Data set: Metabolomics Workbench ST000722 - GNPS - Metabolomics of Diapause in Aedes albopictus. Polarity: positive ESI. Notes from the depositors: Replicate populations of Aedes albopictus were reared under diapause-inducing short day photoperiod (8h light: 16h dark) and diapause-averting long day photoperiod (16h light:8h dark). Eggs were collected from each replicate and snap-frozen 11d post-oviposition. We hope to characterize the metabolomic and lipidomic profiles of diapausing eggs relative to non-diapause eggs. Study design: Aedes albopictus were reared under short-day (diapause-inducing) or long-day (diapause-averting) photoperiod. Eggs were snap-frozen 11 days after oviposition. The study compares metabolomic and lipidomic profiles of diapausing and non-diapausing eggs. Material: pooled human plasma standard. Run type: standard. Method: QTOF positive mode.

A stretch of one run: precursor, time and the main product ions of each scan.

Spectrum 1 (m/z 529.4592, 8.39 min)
Mass|intensity
59.0648|0.017
147.0446|0.070
165.0546|0.147
203.1046|0.083
221.1166|0.198
251.1236|0.013
259.1669|0.249
277.1770|0.022
417.3394|0.010
469.2973|0.017
473.3973|0.084
529.4626|1.000

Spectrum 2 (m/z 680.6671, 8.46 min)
Mass|intensity
59.0625|0.109
381.2997|0.127
383.3141|0.116
463.3771|0.082
495.2628|0.148
519.4431|0.053
551.3287|0.199
607.3875|0.304
663.4530|1.000
680.6653|0.788

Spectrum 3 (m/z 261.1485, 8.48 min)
Mass|intensity
98.9789|0.979
99.9772|0.113
141.0350|0.134
158.9878|0.142
159.0359|0.427
159.9958|1.000
226.1411|0.170

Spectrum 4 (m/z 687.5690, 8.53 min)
Mass|intensity
147.1140|0.034
301.2157|0.031
319.2253|0.177
369.3514|0.709
392.2902|0.041
687.5648|1.000

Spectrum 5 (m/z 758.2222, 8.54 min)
Mass|intensity
147.0650|0.019
184.0725|0.054
207.0325|0.016
221.0840|0.044
266.9992|0.010
281.0504|0.190
295.1025|0.010
326.9659|0.016
341.0182|0.088
355.0689|0.071
415.0363|0.060
429.0877|0.110
503.1059|0.165
741.1941|0.009
755.8086|0.008
758.2210|1.000

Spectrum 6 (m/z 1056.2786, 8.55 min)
Mass|intensity
266.9959|0.015
281.0509|0.037
297.0833|0.011
341.0176|0.040
355.0695|0.140
371.1010|0.200
415.0349|0.008
429.0865|0.099
445.1189|0.136
503.1076|0.020
519.1390|0.031
1056.2767|1.000

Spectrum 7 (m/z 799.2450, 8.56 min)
Mass|intensity
59.0627|0.061
184.0721|0.144
391.2733|0.009
521.4716|0.009
545.4647|0.018
599.5051|0.029
740.4709|0.013
760.5576|0.020
781.5342|0.008
781.6506|0.016
782.5692|0.037
799.2430|1.000

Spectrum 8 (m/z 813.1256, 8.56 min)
Mass|intensity
184.0725|1.000
787.6505|0.087
795.6779|0.074
809.6425|0.043
810.6415|0.045

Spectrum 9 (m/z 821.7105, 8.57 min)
Mass|intensity
184.0725|0.008
608.6189|0.008
638.6398|0.061
762.6349|0.175
763.6157|0.012
786.6719|0.008
821.7047|1.000

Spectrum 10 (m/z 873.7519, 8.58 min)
Mass|intensity
184.0728|0.129
815.6990|1.000
873.7488|0.247

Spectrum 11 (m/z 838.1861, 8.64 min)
Mass|intensity
654.6164|0.725
655.6183|0.404
778.6091|1.000
779.6121|0.876
838.1857|0.143

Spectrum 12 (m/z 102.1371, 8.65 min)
Mass|intensity
60.0466|1.000
60.0836|0.189

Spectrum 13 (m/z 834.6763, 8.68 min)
Mass|intensity
184.0713|0.075
261.2260|0.017
521.4598|0.055
523.4713|0.023
547.4681|0.023
571.4651|0.029
599.4970|0.023
614.6194|0.019
617.5143|0.018
651.5350|0.029
775.5220|0.054
775.5905|0.026
776.6447|0.040
781.6418|0.017
781.6819|0.019
799.6824|0.245
805.1473|0.027
834.6763|1.000

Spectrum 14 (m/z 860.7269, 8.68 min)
Mass|intensity
545.4534|0.068
547.4681|0.095
571.4678|0.040
597.4926|0.131
825.6964|1.000
860.7252|0.570

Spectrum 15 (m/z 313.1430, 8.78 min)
Mass|intensity
91.0545|0.645
149.0228|1.000
205.0772|0.060
205.0880|0.161
277.2072|0.043
295.2159|0.190
296.1990|0.045
313.1422|0.362

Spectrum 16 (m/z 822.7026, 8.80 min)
Mass|intensity
184.0702|0.074
264.2674|0.033
523.4216|0.013
523.4726|0.010
537.4625|0.011
550.4814|0.024
639.6097|0.062
639.6664|0.028
642.6578|0.032
745.5836|0.012
745.6135|0.025
762.6176|0.013
763.5703|0.120
763.6381|0.101
787.6813|0.043
805.6898|0.029
807.6379|0.019
822.6965|1.000

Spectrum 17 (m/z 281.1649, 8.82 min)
Mass|intensity
121.0289|0.055
149.0216|0.632
150.0258|0.728
151.0282|1.000
206.0944|0.048
207.0907|0.231
281.1647|0.333

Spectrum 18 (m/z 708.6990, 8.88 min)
Mass|intensity
59.0625|0.198
263.2395|0.054
409.3299|0.336
411.3469|1.000
435.3468|0.271
437.3618|0.161
463.3734|0.434
465.3978|0.085
491.4050|0.584
519.4385|0.459
521.4525|0.123
547.4739|0.328
575.5012|0.356
603.5329|0.114
632.6365|0.097
691.5795|0.053

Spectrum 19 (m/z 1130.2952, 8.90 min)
Mass|intensity
267.0001|0.014
281.0510|0.037
297.0815|0.010
341.0175|0.039
355.0698|0.126
371.1014|0.187
429.0876|0.088
445.1189|0.131
503.1074|0.023
519.1328|0.040
1130.2935|1.000

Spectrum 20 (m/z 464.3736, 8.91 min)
Mass|intensity
74.0977|0.410
88.1122|0.018
147.0657|0.025
223.0602|0.038
343.0062|0.089
343.0247|0.079
429.0871|0.078
429.3683|0.021
431.0867|0.158
431.1087|0.032
447.0802|0.043
447.1143|0.215
447.1493|0.036
447.1712|0.032
447.3322|0.054
447.3608|0.022
464.3804|1.000

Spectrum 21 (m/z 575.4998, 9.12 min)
Mass|intensity
67.0509|0.006
109.0989|0.007
135.1157|0.007
149.0228|0.090
150.0269|0.028
205.0817|0.070
206.0867|0.043
279.1578|0.151
280.1596|0.136
575.5019|1.000

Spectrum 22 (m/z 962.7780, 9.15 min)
Mass|intensity
309.2227|0.043
339.2879|0.046
599.5035|0.072
601.5154|0.688
623.5012|0.071
625.5170|0.179
645.4916|0.066
927.7408|1.000
944.7603|0.041
945.7303|0.050

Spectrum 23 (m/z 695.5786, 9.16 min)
Mass|intensity
309.2398|0.029
327.2447|0.051
369.3518|0.291
580.5365|0.343
695.5796|1.000

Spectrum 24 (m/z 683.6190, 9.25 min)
Mass|intensity
367.3361|0.185
368.3401|0.251
369.3520|0.663
370.3549|1.000
648.5810|0.358

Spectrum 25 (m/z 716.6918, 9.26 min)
Mass|intensity
59.0625|0.146
165.0900|0.013
282.2646|0.007
337.2605|0.006
639.6332|0.013
698.5725|0.009
699.5845|0.016
699.6168|0.009
716.6870|1.000

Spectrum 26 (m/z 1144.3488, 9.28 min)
Mass|intensity
221.0835|0.006
281.0505|0.046
341.0131|0.030
341.0280|0.036
355.0729|0.109
371.0971|0.136
429.0928|0.050
445.1201|0.060
445.1402|0.009
503.1042|0.036
519.1321|0.092
815.1918|0.024
1140.7185|0.029
1144.3485|1.000

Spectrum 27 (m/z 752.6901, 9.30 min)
Mass|intensity
88.0784|0.009
88.1128|0.144
361.2884|0.008
369.3440|0.007
369.3620|0.009
611.5526|0.007
717.6276|0.008
734.6800|0.007
752.6818|1.000

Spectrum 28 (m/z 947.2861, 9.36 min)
Mass|intensity
59.0625|0.033
947.2832|1.000

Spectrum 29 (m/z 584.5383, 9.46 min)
Mass|intensity
156.1721|0.171
165.0901|0.307
225.0104|0.013
429.3877|0.131
507.3298|0.014
549.4747|0.020
549.4979|0.020
549.5608|0.039
567.5259|0.020
567.5478|0.030
584.5367|1.000

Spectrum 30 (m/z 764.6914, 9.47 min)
Mass|intensity
102.1272|0.502
184.0741|0.061
369.3556|0.052
465.3914|0.322
467.4069|0.273
491.4011|0.100
493.4203|1.000
519.4400|0.389
521.4575|0.327
547.4695|0.899
575.5040|0.220
577.5018|0.042
578.5427|0.041
579.5297|0.540
623.4835|0.041
663.4424|0.084
747.6595|0.041

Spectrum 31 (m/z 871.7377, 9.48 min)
Mass|intensity
184.0723|0.008
277.2144|0.043
577.5169|0.101
589.4800|0.092
615.4960|0.190
871.7297|1.000

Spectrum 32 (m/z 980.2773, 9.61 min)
Mass|intensity
147.0644|0.009
207.0316|0.012
221.0836|0.042
266.9983|0.006
281.0509|0.097
295.1005|0.019
341.0182|0.049
355.0697|0.098
369.1222|0.012
415.0354|0.029
429.0880|0.152
503.1064|0.131
725.1604|0.007
963.2462|0.033
980.2754|1.000

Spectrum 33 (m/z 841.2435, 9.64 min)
Mass|intensity
223.0622|0.116
267.0007|0.068
281.0496|0.240
297.0807|0.105
341.0159|0.158
355.0681|0.583
371.0996|0.583
429.0861|0.231
445.1196|0.214
503.1091|0.066
519.4396|0.159
520.4429|0.072
521.4556|0.241
522.4550|0.164
543.4390|0.093
573.4813|0.074
824.6826|0.163
841.2444|1.000

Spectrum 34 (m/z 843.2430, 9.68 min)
Mass|intensity
355.0714|0.092
371.0969|0.108
543.4449|0.067
545.4509|1.000
546.4552|0.788
547.4723|0.200
548.4742|0.143
571.4697|0.173
572.4729|0.145
573.4899|0.053
574.4835|0.053
598.4915|0.051
599.5001|0.476
600.5026|0.429
601.5057|0.056
825.6877|0.236
826.6931|0.425
843.2428|0.282

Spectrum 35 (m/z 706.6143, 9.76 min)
Mass|intensity
184.0727|0.043
367.3378|0.157
369.3505|1.000
385.3469|0.074
689.5699|0.077
706.6188|0.694

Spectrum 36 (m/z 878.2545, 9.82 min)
Mass|intensity
102.1297|0.052
184.0725|0.116
223.0615|0.071
267.0004|0.089
281.0499|0.264
297.0833|0.082
341.0150|0.209
355.0696|0.731
371.0995|0.472
429.0858|0.283
445.1168|0.159
445.1369|0.040
503.1118|0.139
597.4848|0.083
860.7245|0.062
861.6729|0.039
873.6846|0.204
878.2504|1.000

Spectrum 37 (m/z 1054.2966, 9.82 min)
Mass|intensity
147.0641|0.014
207.0312|0.021
221.0829|0.082
266.9971|0.013
281.0497|0.126
295.1024|0.042
341.0166|0.053
355.0682|0.246
369.1191|0.029
415.0353|0.041
429.0870|0.175
489.0490|0.013
503.1057|0.163
577.1242|0.058
799.1755|0.011
1037.2661|0.080
1050.9261|0.018
1054.2930|1.000

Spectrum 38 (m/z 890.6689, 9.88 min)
Mass|intensity
88.1126|0.492
89.1165|0.096
462.3944|0.044
575.4875|0.092
576.5034|0.167
577.5111|0.367
578.5209|0.104
579.5153|0.085
591.5007|0.161
601.5143|0.134
602.5182|0.320
603.5261|0.632
604.5353|0.092
605.5377|0.175
617.5126|0.173
824.6774|0.046
873.7466|0.339
890.6734|1.000

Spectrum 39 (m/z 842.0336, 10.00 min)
Mass|intensity
88.1130|0.532
184.0733|1.000
236.2406|0.149
507.4456|0.218
509.4538|0.655
547.4806|0.528
549.5043|0.302
553.5125|0.379
554.4988|0.531
561.4805|0.573
569.4448|0.693
575.4923|0.696
581.5508|0.233
582.5230|0.311
599.5106|0.711
806.5693|0.275
808.5828|0.092
824.5733|0.370

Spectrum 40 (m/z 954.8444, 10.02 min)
Mass|intensity
102.1281|0.193
281.0500|0.023
283.0520|0.011
341.0168|0.022
343.0182|0.014
355.0695|0.053
356.0706|0.028
357.0689|0.020
371.0997|0.046
372.1030|0.023
373.1023|0.022
374.0978|0.011
429.0891|0.013
431.0883|0.014
445.1130|0.013
446.1196|0.010
447.1203|0.015
954.8354|1.000

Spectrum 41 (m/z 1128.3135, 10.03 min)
Mass|intensity
147.0645|0.012
207.0314|0.021
221.0835|0.079
266.9988|0.012
281.0507|0.097
295.1027|0.046
341.0174|0.057
355.0692|0.210
369.1216|0.034
415.0367|0.030
429.0878|0.241
503.1064|0.114
577.1244|0.039
651.1440|0.023
1095.2506|0.014
1111.2870|0.103
1124.7079|0.018
1128.3121|1.000

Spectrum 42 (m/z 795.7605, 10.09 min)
Mass|intensity
493.4246|0.058
494.4266|0.088
495.4395|0.576
496.4429|0.835
521.4546|0.640
522.4586|1.000
523.4702|0.198
524.4736|0.376
549.4863|0.348
550.4897|0.710
551.5000|0.064
552.5051|0.136
577.5178|0.321
578.5209|0.771
606.5524|0.075
778.6985|0.062

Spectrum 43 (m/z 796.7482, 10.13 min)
Mass|intensity
467.4128|0.063
494.4253|0.109
495.4386|0.288
496.4407|0.728
497.4429|0.554
521.4549|0.227
522.4543|0.811
523.4609|1.000
524.4749|0.236
525.4744|0.257
549.4868|0.095
550.4824|0.419
551.4908|0.572
552.5046|0.106
553.5070|0.154
578.5181|0.392
579.5223|0.627
607.5543|0.099

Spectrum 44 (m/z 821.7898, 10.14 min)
Mass|intensity
263.2366|0.053
519.4388|0.060
520.4413|0.101
521.4549|0.392
522.4576|0.612
523.4695|0.685
524.4724|0.931
547.4695|0.696
548.4728|1.000
549.4849|0.257
550.4889|0.485
575.5009|0.537
576.5040|0.922
577.5168|0.099
578.5202|0.230
603.5325|0.109
604.5364|0.313
804.7128|0.112

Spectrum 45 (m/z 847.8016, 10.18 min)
Mass|intensity
263.2367|0.069
547.4700|0.499
548.4734|0.730
549.4850|0.740
550.4877|1.000
551.5016|0.118
552.5066|0.208
573.4854|0.631
574.4884|0.954
575.5006|0.542
576.5032|0.839
578.5202|0.122
601.5167|0.401
602.5202|0.759
604.5355|0.079
812.7208|0.111
830.7290|0.468
845.0523|0.069

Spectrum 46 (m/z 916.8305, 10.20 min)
Mass|intensity
88.1132|0.154
601.5147|0.020
603.5303|0.099
605.5464|0.246
612.6031|0.015
617.5124|0.011
899.7669|0.055
916.8210|1.000

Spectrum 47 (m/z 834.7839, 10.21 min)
Mass|intensity
535.4706|0.800
537.4860|0.833
547.4703|0.160
549.4861|0.491
561.4863|1.000
563.5012|0.618
575.5016|0.924
577.5166|0.097
589.5173|0.348
603.5336|0.084
817.7260|0.069

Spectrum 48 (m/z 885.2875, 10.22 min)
Mass|intensity
264.2657|0.246
563.5016|0.687
564.5049|0.409
580.8280|0.168
585.4879|0.120
586.5869|0.239
587.4989|0.137
589.5182|0.104
599.4978|0.085
600.5060|0.080
611.4980|0.164
612.4982|0.097
612.8893|0.097
866.8262|1.000
867.7375|0.107
867.8358|0.822
868.7403|0.215
885.2848|0.438

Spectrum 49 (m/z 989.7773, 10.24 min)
Mass|intensity
59.0618|0.054
281.0555|0.085
355.0701|0.224
371.1009|0.181
429.0862|0.142
430.0993|0.066
445.1247|0.140
575.4935|0.046
603.5356|0.042
904.7393|1.000
907.7581|0.064
908.5145|0.083
931.7797|0.054
972.8411|0.088

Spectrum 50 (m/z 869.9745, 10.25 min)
Mass|intensity
88.1136|0.276
184.0740|0.355
549.4889|0.516
553.5226|0.265
554.5129|0.507
571.4666|0.585
572.5648|0.340
573.4849|0.492
574.4932|0.364
575.4948|0.763
579.5343|0.572
587.4987|0.320
588.5930|0.321
589.6016|0.416
598.5718|0.288
599.5067|0.671
782.5538|1.000
782.5967|0.849

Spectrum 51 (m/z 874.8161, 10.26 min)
Mass|intensity
261.2217|0.060
262.2257|0.052
263.2358|0.052
573.4869|0.148
574.4908|0.435
575.4977|0.722
576.5057|0.896
577.5101|1.000
578.5218|0.517
579.5247|0.547
599.5033|0.248
600.5062|0.803
601.5104|0.971
602.5222|0.171
603.5248|0.216
839.7376|0.151
857.7492|0.895
871.9859|0.063

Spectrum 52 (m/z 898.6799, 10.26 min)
Mass|intensity
261.2220|0.088
263.2374|0.089
265.2533|0.050
337.2742|0.058
339.2898|0.101
575.5023|0.300
577.5187|0.066
597.4875|0.160
599.5010|0.899
601.5165|0.927
603.5313|0.514
625.5177|0.329
627.5344|0.069
863.7480|0.197
881.7563|1.000
895.9201|0.075

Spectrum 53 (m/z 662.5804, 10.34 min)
Mass|intensity
147.1156|0.074
365.3109|0.178
367.3455|0.069
369.3526|1.000
662.5847|0.056

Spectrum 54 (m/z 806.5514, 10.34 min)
Mass|intensity
184.0722|0.135
509.4336|0.007
522.4557|0.022
523.4731|0.065
524.4733|0.068
549.4943|0.015
550.4902|0.069
550.5262|0.015
551.5052|0.029
552.4904|0.008
552.5154|0.020
577.5077|0.009
578.5286|0.065
606.5422|0.012
789.7992|0.007
806.5606|1.000

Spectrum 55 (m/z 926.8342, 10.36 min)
Mass|intensity
339.2882|0.085
340.2915|0.093
577.5146|0.184
578.5219|0.367
579.5259|0.317
602.5209|0.107
603.5308|0.314
604.5372|0.770
605.5397|0.762
625.5120|0.211
626.5215|0.606
627.5253|0.725
628.5354|0.104
629.5375|0.120
651.5357|0.088
652.5374|0.335
653.5419|0.419
909.7812|1.000

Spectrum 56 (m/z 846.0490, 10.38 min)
Mass|intensity
184.0708|0.300
548.4554|0.169
548.4791|0.084
548.5721|0.590
549.4862|1.000
572.4683|0.172
573.4736|0.398
573.5155|0.172
575.5133|0.460
588.5784|0.116
589.5856|0.117
600.5029|0.353
601.5079|0.471
601.5410|0.118
603.5192|0.118
758.5728|0.396
758.6046|0.132
828.8050|0.621

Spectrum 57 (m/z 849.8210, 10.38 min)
Mass|intensity
263.2362|0.041
548.4735|0.070
549.4857|0.386
550.4884|0.576
551.4998|0.511
552.5032|0.713
575.5001|0.722
576.5036|1.000
577.5152|0.243
578.5187|0.427
603.5335|0.104
604.5364|0.243
832.7460|0.097
847.0637|0.044

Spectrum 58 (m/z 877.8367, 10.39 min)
Mass|intensity
575.5021|0.150
576.5056|0.533
577.5087|0.933
578.5146|1.000
579.5234|0.929
580.5269|0.644
601.5173|0.103
602.5205|0.516
603.5237|0.904
604.5274|0.839
605.5374|0.091
606.5429|0.080
842.7538|0.050
860.7682|0.323
874.9882|0.049

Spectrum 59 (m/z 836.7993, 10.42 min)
Mass|intensity
537.4861|0.841
549.4868|0.192
551.5024|0.196
563.5016|1.000
565.5167|0.087
577.5178|0.689
591.5323|0.142

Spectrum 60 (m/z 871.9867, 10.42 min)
Mass|intensity
184.0728|0.213
261.2197|0.206
265.2780|0.274
551.4902|0.463
571.4775|0.183
573.4872|0.619
574.4796|0.286
575.5001|1.000
576.4996|0.171
576.5298|0.147
577.5126|0.257
599.4978|0.711
600.5074|0.300
601.5096|0.150
601.5359|0.150
854.7172|0.462
855.7085|0.179
855.7543|0.283

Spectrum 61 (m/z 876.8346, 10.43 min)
Mass|intensity
263.2368|0.051
264.2400|0.046
574.4918|0.041
575.5020|0.421
576.5055|0.843
577.5098|0.953
578.5204|0.825
579.5235|0.836
601.5182|0.372
602.5212|0.909
603.5241|1.000
604.5380|0.123
605.5399|0.148
841.7542|0.081
859.7661|0.421
873.9960|0.061

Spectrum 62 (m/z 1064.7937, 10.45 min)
Mass|intensity
184.0735|0.037
221.0819|0.019
281.0522|0.053
341.0161|0.040
342.0229|0.029
355.0668|0.113
356.0735|0.056
371.0974|0.120
372.0891|0.026
429.0838|0.059
430.0875|0.037
445.1083|0.025
446.1116|0.023
447.1316|0.019
503.0930|0.031
905.7705|0.030
906.7569|0.179
1064.7915|1.000

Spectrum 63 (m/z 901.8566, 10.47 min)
Mass|intensity
263.2370|0.066
339.2891|0.068
576.5065|0.085
577.5175|0.176
578.5206|0.277
599.5010|0.346
600.5049|0.521
601.5156|0.743
602.5189|1.000
603.5320|0.642
604.5346|0.874
605.5496|0.112
606.5497|0.208
627.5337|0.167
628.5367|0.343
866.7665|0.164
884.7755|0.838
898.9335|0.080

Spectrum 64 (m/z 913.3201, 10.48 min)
Mass|intensity
264.2661|0.088
591.5327|0.200
592.5362|0.126
608.8538|0.226
609.8659|0.270
610.8690|0.221
611.8765|0.117
612.8844|0.087
613.5150|0.049
613.8883|0.033
614.5150|0.035
614.6238|0.070
625.5204|0.043
626.5248|0.040
894.8597|0.368
895.8616|0.294
896.7753|0.048
913.3215|1.000

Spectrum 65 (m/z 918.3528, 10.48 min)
Mass|intensity
612.8845|0.111
613.8899|0.845
614.8951|0.111
918.3501|1.000

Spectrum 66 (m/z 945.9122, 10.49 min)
Mass|intensity
88.1126|1.000
89.1155|0.105
604.5304|0.048
928.8914|0.041

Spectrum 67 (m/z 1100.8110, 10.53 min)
Mass|intensity
223.0670|0.023
267.0002|0.020
281.0515|0.050
297.0774|0.023
341.0124|0.032
341.0208|0.063
355.0671|0.200
356.0648|0.052
371.1024|0.244
372.0990|0.055
429.0917|0.131
430.0902|0.019
445.1163|0.147
446.1296|0.041
503.0916|0.040
504.1017|0.024
1040.7505|0.021
1100.8108|1.000

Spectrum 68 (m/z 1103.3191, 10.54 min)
Mass|intensity
281.0507|0.243
341.0230|0.220
355.0730|0.443
356.0662|0.370
357.0631|0.189
371.0903|0.217
371.1084|0.198
372.1075|0.230
373.0966|0.463
374.0985|0.268
429.0884|0.484
445.1273|0.221
446.1185|0.323
447.1245|0.252
448.1263|0.327
824.7676|0.277
825.7806|0.231
1103.3308|1.000

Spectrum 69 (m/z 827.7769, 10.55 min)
Mass|intensity
524.4704|0.028
525.4767|0.053
526.4790|0.032
551.4990|0.042
552.5070|0.213
553.5081|0.397
554.5117|0.346
580.5366|0.019
581.5416|0.031
582.5294|0.018
827.7778|1.000

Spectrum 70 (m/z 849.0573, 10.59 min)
Mass|intensity
549.4874|0.432
551.5049|0.405
575.5012|1.000
577.5157|0.340
603.5344|0.143

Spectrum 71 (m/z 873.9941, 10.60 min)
Mass|intensity
265.2699|0.101
313.2736|0.092
573.4849|0.267
574.4858|0.210
574.5974|0.114
575.5034|0.844
576.5037|0.957
577.5168|0.402
578.5165|0.165
599.4903|0.338
600.5021|1.000
600.5479|0.096
601.5197|0.347
602.5208|0.250
855.7643|0.108
856.7281|0.200
856.7534|0.302
856.7822|0.261

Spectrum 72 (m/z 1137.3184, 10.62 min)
Mass|intensity
223.0697|0.025
250.9620|0.052
266.9934|0.067
281.0550|0.055
341.0269|0.114
355.0698|0.528
371.0763|0.032
371.0994|0.536
415.0280|0.034
429.0828|0.211
445.1246|0.346
446.1198|0.035
503.1193|0.074
519.1542|0.141
651.1283|0.084
1137.3293|1.000

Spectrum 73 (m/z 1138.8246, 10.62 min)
Mass|intensity
223.0627|0.021
281.0520|0.061
297.0828|0.031
341.0172|0.050
355.0715|0.200
356.0689|0.068
357.0685|0.060
371.1001|0.154
372.1037|0.057
373.1004|0.050
374.1114|0.023
429.0886|0.089
430.0836|0.035
445.1183|0.114
446.1229|0.039
447.1102|0.048
1120.9095|0.028
1138.8210|1.000

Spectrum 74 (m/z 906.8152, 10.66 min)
Mass|intensity
576.5044|0.104
577.5137|0.116
602.5198|0.098
603.5248|0.307
604.5289|0.647
605.5396|0.910
606.5447|1.000
607.5491|0.843
608.5615|0.348
609.5640|0.275
632.5630|0.094
633.5688|0.096
889.7996|0.179
